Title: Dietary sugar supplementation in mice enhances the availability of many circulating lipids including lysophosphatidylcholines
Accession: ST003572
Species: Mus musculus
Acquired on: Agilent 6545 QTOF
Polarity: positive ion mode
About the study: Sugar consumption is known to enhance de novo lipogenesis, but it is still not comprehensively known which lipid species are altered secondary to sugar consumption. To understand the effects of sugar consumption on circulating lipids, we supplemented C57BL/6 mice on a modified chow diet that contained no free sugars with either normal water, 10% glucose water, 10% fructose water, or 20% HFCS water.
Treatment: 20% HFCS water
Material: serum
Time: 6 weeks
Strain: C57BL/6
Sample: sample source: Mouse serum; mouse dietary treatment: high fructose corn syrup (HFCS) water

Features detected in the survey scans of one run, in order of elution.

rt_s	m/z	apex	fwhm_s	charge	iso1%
81	190.1	5.6e2	3	-	-
81	224.1	5.0e2	5	-	-
81	187.1	4.7e2	6	-	-
81	201.1	4.5e2	3	-	-
81	172.1	4.3e2	6	-	-
81	666.4	3.8e2	5	-	-
82	235.2	1.9e3	3	1	24
82	152.1	1.8e3	6	-	-
82	363.2	1.8e3	4	-	-
82	164.1	1.6e3	5	-	-
82	153.1	1.6e3	4	-	-
82	169.1	1.3e3	5	-	-
82	165.1	1.3e3	4	-	-
82	407.2	1.2e3	5	-	-
82	196.1	1.2e3	6	-	-
82	188.1	1.1e3	8	-	-
82	183.1	1.1e3	8	-	-
82	209.1	9.0e2	5	-	-
82	151.1	8.1e2	8	-	-
82	188.1	6.6e2	6	-	-
82	201.1	6.5e2	5	-	-
82	216.2	6.5e2	6	-	-
82	264.2	6.4e2	4	-	-
82	622.4	6.3e2	5	-	-
82	197.2	6.3e2	2	-	-
82	150.1	6.2e2	11	-	-
82	341.2	6.0e2	12	-	-
82	784.5	6.0e2	5	-	-
82	215.1	5.8e2	4	-	-
82	213.1	5.2e2	9	-	-
82	170.1	5.1e2	3	-	-
82	187.1	5.1e2	7	-	-
82	225.2	5.0e2	6	-	-
82	278.2	4.9e2	3	-	-
82	340.2	4.6e2	6	-	-
82	250.2	4.4e2	6	-	-
82	295.2	4.3e2	6	-	-
82	184.1	4.2e2	6	-	-
82	234.2	4.2e2	4	-	-
82	262.2	4.1e2	4	-	-
